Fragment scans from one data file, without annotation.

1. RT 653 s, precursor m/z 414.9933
69.045 / 6; 158.976 / 100; 414.993 / 58
